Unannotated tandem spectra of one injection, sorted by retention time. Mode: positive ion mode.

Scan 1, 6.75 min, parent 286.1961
Mass | Intensity
121.078 | 12
130.069 | 8
146.064 | 20
147.067 | 26
162.054 | 8
172.078 | 14
175.064 | 100
176.080 | 11
185.086 | 9
186.055 | 95
187.062 | 12
188.070 | 44
198.090 | 16
200.083 | 16
201.070 | 16
216.109 | 8
270.181 | 9
284.306 | 9

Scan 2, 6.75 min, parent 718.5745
Mass | Intensity
81.069 | 7
97.065 | 6
107.088 | 5
195.176 | 5
205.194 | 6
239.234 | 11
240.297 | 6
265.256 | 7
268.163 | 6
310.302 | 5
313.270 | 9
339.294 | 8
369.274 | 5
503.471 | 5
575.498 | 9
577.519 | 100
578.526 | 45
579.538 | 7

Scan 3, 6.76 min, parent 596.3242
Mass | Intensity
160.068 | 78
175.098 | 67
240.139 | 49
250.188 | 45
261.164 | 47
283.264 | 100
301.108 | 45
316.236 | 65
327.130 | 59
340.322 | 67
342.088 | 49
346.013 | 73
385.168 | 49
420.323 | 47
441.197 | 47
497.283 | 45
555.386 | 49
581.345 | 63

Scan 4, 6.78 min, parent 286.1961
Mass | Intensity
129.075 | 5
133.052 | 6
146.061 | 14
147.070 | 21
159.062 | 9
174.058 | 8
175.065 | 100
176.067 | 5
184.078 | 6
186.056 | 68
187.061 | 9
188.070 | 30
189.080 | 22
200.087 | 7
201.075 | 8
202.084 | 6
214.090 | 9
219.118 | 6

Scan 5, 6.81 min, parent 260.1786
Mass | Intensity
105.054 | 30
119.074 | 35
133.059 | 26
146.059 | 75
147.067 | 43
158.067 | 20
159.070 | 20
172.058 | 18
174.054 | 30
175.060 | 100
176.072 | 30
186.057 | 44
188.072 | 48
189.077 | 22

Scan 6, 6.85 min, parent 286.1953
Mass | Intensity
146.061 | 57
147.070 | 53
159.070 | 16
160.076 | 30
172.077 | 17
174.063 | 23
175.066 | 100
176.071 | 32
184.077 | 31
186.054 | 89
187.055 | 34
188.066 | 58
198.090 | 24
202.090 | 27
214.081 | 13
231.254 | 16
241.237 | 13
284.295 | 29

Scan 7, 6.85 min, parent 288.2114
Mass | Intensity
146.066 | 18
147.065 | 18
148.068 | 8
154.061 | 6
174.051 | 6
175.065 | 100
179.989 | 6
184.117 | 5
186.058 | 78
187.060 | 17
188.071 | 27
196.049 | 6
200.080 | 7
202.087 | 12
214.081 | 6
242.198 | 5
258.155 | 5
286.183 | 79

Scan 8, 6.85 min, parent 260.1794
Mass | Intensity
146.063 | 12
147.086 | 5
159.069 | 7
173.079 | 5
175.062 | 100
176.073 | 6
177.077 | 6
186.055 | 10
188.068 | 11
244.037 | 5
258.141 | 20

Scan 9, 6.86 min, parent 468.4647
Mass | Intensity
149.102 | 10
172.119 | 26
184.178 | 6
195.051 | 8
311.300 | 100
312.299 | 17
312.831 | 4
328.320 | 39
368.351 | 76
369.359 | 20
413.400 | 7
425.272 | 7
427.344 | 6
445.290 | 8
449.334 | 10
453.410 | 10
466.436 | 6

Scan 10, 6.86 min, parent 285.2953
Mass | Intensity
96.094 | 7
125.095 | 6
145.098 | 5
146.058 | 10
147.066 | 10
162.062 | 6
175.064 | 63
176.073 | 5
186.057 | 100
187.068 | 4
188.068 | 11
189.080 | 15
190.089 | 7
198.107 | 6
200.079 | 6
202.085 | 13
240.139 | 6
283.157 | 7

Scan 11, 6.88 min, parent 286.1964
Mass | Intensity
146.061 | 17
147.067 | 10
172.076 | 8
174.050 | 8
175.066 | 61
176.072 | 7
184.078 | 7
186.058 | 100
187.065 | 8
188.071 | 20
189.069 | 5
198.089 | 5
200.073 | 15
201.075 | 6
202.115 | 5
216.099 | 10
240.139 | 5
284.182 | 5

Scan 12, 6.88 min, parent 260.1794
Mass | Intensity
133.044 | 7
146.059 | 15
147.070 | 12
148.069 | 13
158.058 | 11
159.074 | 16
172.074 | 20
175.063 | 100
186.064 | 22
187.052 | 13
188.074 | 33
189.074 | 8
200.076 | 11
201.115 | 9
202.083 | 7
232.176 | 10
258.153 | 35

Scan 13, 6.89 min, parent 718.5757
Mass | Intensity
97.096 | 5
111.082 | 5
121.099 | 5
219.212 | 5
221.232 | 5
239.239 | 17
240.247 | 6
265.250 | 11
282.281 | 14
309.292 | 7
313.273 | 9
339.289 | 9
568.455 | 5
576.497 | 5
577.516 | 100
578.519 | 33
579.518 | 15
580.534 | 6

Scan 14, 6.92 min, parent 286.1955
Mass | Intensity
130.061 | 6
132.042 | 6
146.060 | 36
147.069 | 13
159.069 | 8
174.053 | 6
175.065 | 84
176.072 | 18
184.113 | 6
186.054 | 100
187.060 | 20
188.070 | 45
189.079 | 11
200.068 | 27
202.087 | 15
215.088 | 5
230.121 | 6
248.195 | 6

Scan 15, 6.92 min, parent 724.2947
Mass | Intensity
263.086 | 3
319.155 | 3
333.035 | 7
349.062 | 4
359.044 | 11
382.081 | 3
399.076 | 5
415.108 | 11
611.123 | 4
627.178 | 5
667.199 | 15
669.206 | 4
683.231 | 100
684.232 | 33
685.229 | 33
685.436 | 3
686.242 | 7
687.212 | 3

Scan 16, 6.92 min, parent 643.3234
Mass | Intensity
217.065 | 76
245.172 | 59
250.175 | 67
274.176 | 61
282.277 | 49
283.264 | 100
287.279 | 80
303.168 | 65
311.301 | 49
368.844 | 69
461.287 | 39
498.305 | 41
567.254 | 51
578.850 | 47

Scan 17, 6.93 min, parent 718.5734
Mass | Intensity
95.085 | 9
110.117 | 9
121.106 | 7
151.148 | 6
165.033 | 7
239.240 | 10
265.255 | 10
282.285 | 8
417.218 | 7
430.325 | 7
462.300 | 6
575.491 | 10
576.514 | 11
577.516 | 100
578.519 | 33
579.524 | 10
631.426 | 7
715.545 | 8

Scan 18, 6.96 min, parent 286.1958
Mass | Intensity
144.071 | 7
147.065 | 6
159.067 | 17
168.085 | 8
174.057 | 9
175.063 | 100
176.069 | 12
178.079 | 6
184.074 | 8
186.057 | 54
187.062 | 14
188.074 | 13
201.079 | 7
202.088 | 11
214.090 | 8
224.137 | 6
226.078 | 6
268.278 | 7

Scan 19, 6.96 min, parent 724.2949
Mass | Intensity
299.220 | 4
331.045 | 5
333.033 | 7
359.045 | 5
399.087 | 6
415.106 | 10
433.130 | 5
604.508 | 4
612.137 | 6
627.154 | 5
667.191 | 20
668.205 | 9
669.176 | 6
683.234 | 100
684.239 | 34
685.236 | 46
686.238 | 11
721.350 | 7

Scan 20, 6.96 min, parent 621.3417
Mass | Intensity
135.118 | 8
147.124 | 7
205.039 | 7
213.161 | 8
223.054 | 43
224.055 | 12
243.175 | 12
271.204 | 20
272.210 | 18
279.114 | 67
297.133 | 17
335.181 | 22
353.193 | 7
453.128 | 20
454.129 | 10
509.182 | 100
510.185 | 23
565.249 | 8

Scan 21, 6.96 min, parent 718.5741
Mass | Intensity
85.065 | 11
95.085 | 12
100.083 | 12
123.121 | 11
239.241 | 10
265.267 | 22
282.283 | 25
308.291 | 21
313.268 | 13
314.221 | 10
326.243 | 11
347.199 | 10
352.325 | 15
437.349 | 9
577.519 | 100
578.522 | 40
579.508 | 17
715.478 | 10

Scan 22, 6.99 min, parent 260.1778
Mass | Intensity
93.057 | 15
146.062 | 39
147.069 | 53
158.059 | 12
159.076 | 15
162.058 | 11
174.062 | 13
175.061 | 100
176.069 | 12
186.065 | 28
188.071 | 31
190.089 | 9
200.068 | 12

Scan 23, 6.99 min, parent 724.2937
Mass | Intensity
333.034 | 4
341.393 | 3
349.063 | 3
359.051 | 7
361.055 | 3
377.060 | 3
399.084 | 5
401.074 | 5
415.117 | 5
433.128 | 3
667.202 | 13
668.214 | 10
683.233 | 100
684.243 | 27
685.238 | 28
686.237 | 10

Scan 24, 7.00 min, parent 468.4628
Mass | Intensity
116.061 | 4
172.108 | 8
200.109 | 4
204.100 | 5
286.028 | 4
311.294 | 44
312.296 | 8
328.335 | 9
329.334 | 4
367.256 | 4
368.355 | 100
369.353 | 20
370.353 | 5
384.218 | 4
408.284 | 4
425.790 | 5
445.034 | 4
465.287 | 4

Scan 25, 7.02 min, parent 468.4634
Mass | Intensity
102.096 | 9
123.121 | 5
146.113 | 5
153.169 | 4
172.116 | 24
268.289 | 4
311.300 | 39
312.296 | 13
328.322 | 20
329.309 | 5
368.352 | 100
369.354 | 17
370.341 | 4
409.298 | 11
412.401 | 6
429.323 | 4
445.317 | 6
449.388 | 4

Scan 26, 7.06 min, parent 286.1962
Mass | Intensity
146.064 | 21
147.073 | 16
149.063 | 7
159.070 | 5
160.076 | 7
172.065 | 5
174.059 | 7
175.062 | 100
176.062 | 8
184.080 | 5
186.055 | 56
188.074 | 25
189.078 | 9
198.093 | 8
201.079 | 5
202.088 | 8
239.172 | 5
269.124 | 6

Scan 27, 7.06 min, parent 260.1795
Mass | Intensity
119.074 | 10
120.071 | 11
133.059 | 9
146.067 | 13
147.070 | 19
160.076 | 9
172.075 | 7
173.071 | 11
174.062 | 7
175.064 | 100
176.072 | 18
184.091 | 12
186.055 | 12
188.077 | 19
189.076 | 10
198.089 | 10
202.096 | 12
258.150 | 15

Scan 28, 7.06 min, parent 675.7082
Mass | Intensity
128.109 | 5
170.156 | 6
198.182 | 4
265.249 | 4
282.277 | 6
303.306 | 19
304.308 | 5
321.320 | 23
322.319 | 3
338.344 | 100
339.347 | 21

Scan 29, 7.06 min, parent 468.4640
Mass | Intensity
75.051 | 6
84.081 | 5
85.066 | 7
116.056 | 9
172.118 | 16
177.162 | 5
254.725 | 9
311.298 | 55
312.305 | 7
328.328 | 39
368.356 | 100
369.356 | 6
370.365 | 7
408.291 | 5
409.341 | 7
426.290 | 5
451.363 | 5
466.464 | 6

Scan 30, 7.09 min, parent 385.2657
Mass | Intensity
102.012 | 7
118.972 | 4
160.997 | 49
162.992 | 3
273.121 | 100
274.122 | 7
275.119 | 7
325.334 | 3

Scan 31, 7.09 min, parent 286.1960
Mass | Intensity
104.050 | 6
146.058 | 25
159.066 | 10
162.058 | 9
174.058 | 14
175.065 | 100
176.073 | 10
186.057 | 67
187.057 | 29
188.073 | 24
189.077 | 18
198.096 | 6
200.073 | 21
201.079 | 12
202.090 | 13
213.084 | 7
226.135 | 9
272.165 | 8

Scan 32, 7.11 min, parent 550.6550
Mass | Intensity
217.141 | 29
258.139 | 33
272.155 | 33
298.350 | 54
311.201 | 27
314.222 | 53
385.231 | 37
391.322 | 24
439.405 | 27
507.325 | 32
509.317 | 100
510.402 | 24
547.394 | 32
548.349 | 37

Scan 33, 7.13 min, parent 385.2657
Mass | Intensity
102.013 | 27
118.973 | 3
160.997 | 54
273.123 | 100
274.125 | 14
275.120 | 7

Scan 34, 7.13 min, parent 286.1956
Mass | Intensity
118.075 | 5
144.087 | 3
146.062 | 16
147.067 | 8
158.066 | 4
172.075 | 5
174.062 | 6
175.064 | 63
176.070 | 6
186.058 | 100
187.060 | 7
188.073 | 21
189.081 | 8
196.077 | 6
202.084 | 10
214.087 | 4
268.169 | 5
284.156 | 5

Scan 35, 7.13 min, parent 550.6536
Mass | Intensity
235.139 | 72
250.098 | 69
285.264 | 56
298.356 | 92
299.354 | 44
353.261 | 83
406.433 | 61
548.605 | 100

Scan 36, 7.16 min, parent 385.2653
Mass | Intensity
102.014 | 28
118.974 | 7
160.998 | 44
231.100 | 3
273.121 | 100
274.124 | 16
275.115 | 5

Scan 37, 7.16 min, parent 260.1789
Mass | Intensity
119.052 | 12
133.052 | 10
146.062 | 16
147.070 | 18
148.069 | 16
159.062 | 12
168.085 | 11
175.064 | 100
176.068 | 30
177.060 | 11
186.057 | 16
188.075 | 68
189.072 | 12
200.068 | 14
201.079 | 7
202.086 | 15
230.122 | 9
258.148 | 19

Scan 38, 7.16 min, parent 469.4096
Mass | Intensity
116.054 | 18
172.115 | 100
181.129 | 15
227.077 | 15
227.211 | 15
276.282 | 15
311.293 | 51
312.301 | 20
329.337 | 24
368.355 | 69
369.355 | 20
385.732 | 17
413.388 | 13
425.344 | 16
427.292 | 16
452.393 | 26
465.357 | 25
467.324 | 16

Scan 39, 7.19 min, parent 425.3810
Mass | Intensity
120.043 | 6
202.138 | 5
215.183 | 5
291.150 | 7
307.100 | 5
325.334 | 7
361.222 | 5
365.255 | 5
391.274 | 11
393.270 | 11
407.294 | 14
408.288 | 13
409.302 | 5
423.329 | 100

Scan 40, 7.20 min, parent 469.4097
Mass | Intensity
116.054 | 14
156.109 | 19
172.116 | 100
174.112 | 30
207.217 | 13
243.181 | 15
260.176 | 20
266.090 | 17
298.009 | 22
311.295 | 15
328.339 | 22
331.270 | 15
368.348 | 86
369.367 | 37
370.341 | 17
427.346 | 12
467.367 | 11

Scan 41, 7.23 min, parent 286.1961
Mass | Intensity
118.068 | 12
130.062 | 11
146.069 | 13
147.070 | 52
148.069 | 10
159.066 | 12
162.066 | 25
175.062 | 75
184.077 | 23
185.081 | 13
186.058 | 100
186.983 | 12
188.071 | 42
200.068 | 20
202.090 | 24
214.081 | 11
241.148 | 10
284.166 | 12

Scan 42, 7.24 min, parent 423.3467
Mass | Intensity
107.095 | 21
149.133 | 39
157.114 | 18
267.141 | 34
294.126 | 24
363.224 | 15
365.243 | 24
391.259 | 16
393.281 | 41
407.291 | 100
408.302 | 12
420.337 | 32

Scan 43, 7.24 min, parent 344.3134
Mass | Intensity
119.081 | 8
146.815 | 6
165.115 | 7
175.064 | 7
202.121 | 6
230.156 | 5
240.231 | 14
258.175 | 6
288.210 | 10
296.086 | 9
314.249 | 32
328.265 | 100
329.274 | 60
330.268 | 17
341.278 | 10
342.253 | 5

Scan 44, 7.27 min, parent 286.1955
Mass | Intensity
91.058 | 14
140.128 | 8
142.066 | 12
146.067 | 13
147.067 | 18
159.070 | 25
162.050 | 17
175.065 | 100
176.064 | 18
186.059 | 99
188.074 | 54
189.077 | 10
198.086 | 11
200.072 | 20
201.075 | 16
202.090 | 11
244.146 | 7
284.199 | 20

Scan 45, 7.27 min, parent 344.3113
Mass | Intensity
174.146 | 28
199.096 | 19
240.245 | 22
244.176 | 17
245.173 | 17
272.208 | 26
313.274 | 20
314.247 | 43
315.240 | 25
328.264 | 100
329.274 | 74
331.283 | 17
341.087 | 16
342.255 | 22
342.398 | 20

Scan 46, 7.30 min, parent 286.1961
Mass | Intensity
146.059 | 10
172.068 | 13
175.063 | 56
176.065 | 7
178.174 | 9
184.070 | 8
186.058 | 100
187.055 | 20
188.066 | 24
196.076 | 6
201.079 | 7
202.090 | 13
216.090 | 6
257.173 | 6
284.231 | 6
284.320 | 7

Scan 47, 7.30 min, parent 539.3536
Mass | Intensity
175.148 | 5
272.207 | 6
302.193 | 10
385.156 | 14
441.213 | 7
442.228 | 5
443.238 | 5
497.281 | 100
498.291 | 21
499.531 | 5
500.444 | 5
537.399 | 11

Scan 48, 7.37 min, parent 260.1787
Mass | Intensity
143.055 | 58
146.062 | 37
147.070 | 23
168.084 | 37
175.065 | 100
176.060 | 23
186.094 | 29
188.073 | 58
200.067 | 24
202.092 | 25
258.185 | 23

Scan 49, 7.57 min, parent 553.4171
Mass | Intensity
217.197 | 3
263.198 | 9
298.342 | 5
299.354 | 4
313.182 | 100
314.183 | 13
314.286 | 4
550.621 | 20
551.331 | 3
551.630 | 9

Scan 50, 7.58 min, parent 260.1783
Mass | Intensity
133.051 | 32
146.066 | 43
147.070 | 100
148.076 | 54
159.069 | 40
162.057 | 29
175.063 | 74
186.057 | 55
203.126 | 29
258.144 | 71

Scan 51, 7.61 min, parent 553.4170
Mass | Intensity
107.974 | 5
196.085 | 7
288.214 | 4
298.352 | 22
312.202 | 5
313.180 | 100
314.186 | 17
315.182 | 12
373.265 | 9
374.386 | 6
442.308 | 8
550.357 | 6
550.629 | 60
551.334 | 11
551.626 | 13

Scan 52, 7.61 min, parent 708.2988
Mass | Intensity
275.212 | 4
299.028 | 5
301.031 | 6
318.074 | 4
385.085 | 4
415.096 | 7
435.112 | 5
461.068 | 6
477.151 | 11
597.150 | 6
651.199 | 12
652.215 | 6
667.234 | 100
668.237 | 30
669.225 | 18
670.238 | 9
671.215 | 5
685.234 | 5

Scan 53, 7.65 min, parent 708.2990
Mass | Intensity
241.226 | 12
279.117 | 18
291.225 | 12
315.013 | 15
316.032 | 13
317.030 | 11
333.060 | 11
335.032 | 11
383.087 | 12
384.072 | 9
417.114 | 13
605.245 | 11
651.216 | 17
667.234 | 100
668.234 | 35
669.226 | 30
670.243 | 9
685.244 | 11

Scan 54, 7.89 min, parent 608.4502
Mass | Intensity
186.956 | 62
553.436 | 94
565.269 | 100
566.293 | 65
605.412 | 38

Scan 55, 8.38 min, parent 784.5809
Mass | Intensity
122.099 | 100
123.097 | 15
124.090 | 16
383.131 | 4
425.106 | 4
439.200 | 5
495.262 | 6
607.385 | 6
608.374 | 4
663.455 | 3

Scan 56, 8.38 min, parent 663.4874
Mass | Intensity
251.046 | 8
307.107 | 7
325.104 | 9
327.078 | 12
383.133 | 36
439.206 | 100
440.203 | 24
441.209 | 10
495.268 | 77
496.278 | 16
497.264 | 16
551.330 | 73
552.324 | 23
553.341 | 10
607.387 | 29
608.398 | 9
622.792 | 8
625.754 | 10

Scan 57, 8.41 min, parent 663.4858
Mass | Intensity
307.107 | 4
310.291 | 3
327.077 | 8
328.094 | 3
363.165 | 8
383.137 | 21
384.148 | 4
439.204 | 40
440.199 | 14
441.223 | 5
495.266 | 100
496.269 | 25
497.272 | 8
551.327 | 62
552.328 | 24
553.337 | 5
607.387 | 21
608.402 | 11

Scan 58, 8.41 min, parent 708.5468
Mass | Intensity
328.064 | 6
383.155 | 7
384.134 | 6
399.777 | 8
439.208 | 27
441.202 | 5
495.264 | 100
496.271 | 24
497.286 | 5
551.329 | 44
552.342 | 18
597.072 | 7
607.389 | 53
608.392 | 18
609.398 | 8
663.449 | 33
664.461 | 13
668.225 | 5

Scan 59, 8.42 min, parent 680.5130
Mass | Intensity
251.046 | 12
307.110 | 14
383.137 | 16
384.143 | 18
439.204 | 75
462.247 | 8
495.265 | 98
496.272 | 28
497.274 | 8
551.328 | 86
552.321 | 19
572.993 | 8
595.734 | 8
607.395 | 100
608.392 | 23
609.416 | 11
663.462 | 34
664.445 | 17

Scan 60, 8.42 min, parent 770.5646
Mass | Intensity
106.088 | 7
108.081 | 100
109.079 | 24
194.998 | 5
196.005 | 9
482.162 | 5
495.262 | 9
591.401 | 6
684.636 | 5
685.423 | 11
686.434 | 10
701.405 | 4
727.353 | 6
729.378 | 7

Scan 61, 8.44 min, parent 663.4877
Mass | Intensity
251.055 | 6
307.111 | 5
327.079 | 14
383.142 | 35
384.150 | 9
439.204 | 48
440.202 | 17
463.769 | 4
489.243 | 3
495.266 | 88
496.269 | 26
497.284 | 5
551.328 | 100
552.337 | 33
553.338 | 10
592.642 | 4
607.395 | 28
608.398 | 11

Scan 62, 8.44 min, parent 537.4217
Mass | Intensity
369.201 | 100
370.206 | 29
372.244 | 43
497.283 | 67
516.381 | 43

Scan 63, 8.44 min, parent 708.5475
Mass | Intensity
307.114 | 9
383.146 | 20
439.206 | 73
440.207 | 15
463.234 | 6
495.267 | 96
496.274 | 36
497.277 | 10
551.329 | 85
552.326 | 43
553.338 | 11
607.395 | 100
608.395 | 37
609.401 | 10
639.671 | 7
663.458 | 75
664.457 | 21
665.462 | 7

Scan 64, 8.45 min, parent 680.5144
Mass | Intensity
91.058 | 6
327.073 | 6
329.081 | 6
383.143 | 25
439.204 | 59
440.208 | 24
495.264 | 100
496.265 | 26
497.268 | 9
551.326 | 68
552.333 | 28
553.331 | 7
561.791 | 8
607.393 | 80
608.397 | 39
609.403 | 10
663.463 | 19
664.454 | 10

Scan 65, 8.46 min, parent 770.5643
Mass | Intensity
102.128 | 22
103.135 | 7
108.081 | 100
109.082 | 11
195.001 | 13
495.295 | 8
577.518 | 12
655.256 | 8
685.439 | 30
686.439 | 25
687.057 | 8
702.412 | 5
726.358 | 6
727.403 | 9
728.379 | 14

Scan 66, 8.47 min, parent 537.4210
Mass | Intensity
172.099 | 54
369.205 | 100
371.223 | 54
443.045 | 51

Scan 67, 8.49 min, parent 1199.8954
Mass | Intensity
537.394 | 100
538.397 | 30
539.395 | 9
685.434 | 16
686.436 | 6

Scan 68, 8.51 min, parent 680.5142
Mass | Intensity
307.110 | 6
383.138 | 24
384.144 | 7
439.200 | 66
440.208 | 16
441.201 | 4
495.265 | 100
496.267 | 50
497.273 | 5
509.379 | 3
551.329 | 86
552.333 | 33
553.329 | 5
607.388 | 84
608.394 | 24
609.395 | 8
663.464 | 19
664.456 | 13

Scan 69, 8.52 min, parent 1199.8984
Mass | Intensity
537.396 | 100
538.398 | 36
539.396 | 8
685.434 | 18
686.440 | 5

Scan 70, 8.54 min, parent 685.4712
Mass | Intensity
95.085 | 20
97.109 | 21
326.761 | 23
384.147 | 22
439.188 | 18
440.217 | 34
441.198 | 71
495.276 | 30
496.266 | 79
497.269 | 69
551.322 | 24
552.329 | 100
553.327 | 53
607.411 | 17
608.394 | 40
609.387 | 71
664.456 | 19
680.156 | 29

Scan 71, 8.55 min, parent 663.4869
Mass | Intensity
251.046 | 5
327.080 | 7
328.078 | 5
383.144 | 39
384.144 | 13
439.202 | 46
440.207 | 13
495.265 | 100
496.274 | 24
497.269 | 6
551.329 | 50
552.329 | 26
553.342 | 4
607.390 | 27
608.390 | 12
609.408 | 3

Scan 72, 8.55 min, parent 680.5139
Mass | Intensity
307.110 | 7
327.072 | 6
383.139 | 19
384.143 | 6
439.204 | 46
440.207 | 21
495.266 | 100
496.268 | 16
537.403 | 8
551.333 | 48
552.332 | 15
560.293 | 4
607.387 | 51
608.393 | 22
609.390 | 8
663.453 | 23
664.455 | 10
665.464 | 5

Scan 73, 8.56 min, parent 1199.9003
Mass | Intensity
537.396 | 100
538.399 | 38
539.395 | 10
685.438 | 21
686.441 | 9

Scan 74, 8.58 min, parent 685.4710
Mass | Intensity
311.286 | 36
363.188 | 38
383.145 | 30
436.977 | 38
439.193 | 92
481.310 | 41
495.269 | 66
496.270 | 100
497.283 | 31
537.389 | 34
552.349 | 64
553.342 | 72
555.342 | 30
590.240 | 58
607.389 | 23
608.371 | 55
659.735 | 47

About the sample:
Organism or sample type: Pseudomonas aeruginosa
Mass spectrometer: microTOF LC
Extract: ethyl acetate/methanol
Strain: PA14
Genotype: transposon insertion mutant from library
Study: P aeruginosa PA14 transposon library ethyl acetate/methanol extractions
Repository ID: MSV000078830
